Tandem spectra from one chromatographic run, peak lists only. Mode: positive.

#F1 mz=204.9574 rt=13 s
<peaks>
(80.9481 1.000),
(90.9767 0.106),
(138.9069 0.011)
</peaks>

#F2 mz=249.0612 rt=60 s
<peaks>
(249.0614 1.000),
(70.0291 0.106),
(84.0810 0.102),
(91.8889 0.084),
(72.0811 0.069),
(86.0966 0.068),
(70.0654 0.068),
(134.0458 0.066),
(226.9229 0.064),
(175.1024 0.057),
(164.8183 0.055),
(51.9155 0.048),
(92.1219 0.048),
(56.9186 0.042)
</peaks>

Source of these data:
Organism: Mus musculus
Mass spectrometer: Q Exactive
Treatment: mono-colonized with Paraprevotella xylaniphila
Material: feces
Title: Mono-Colonized GF Reporter Mice
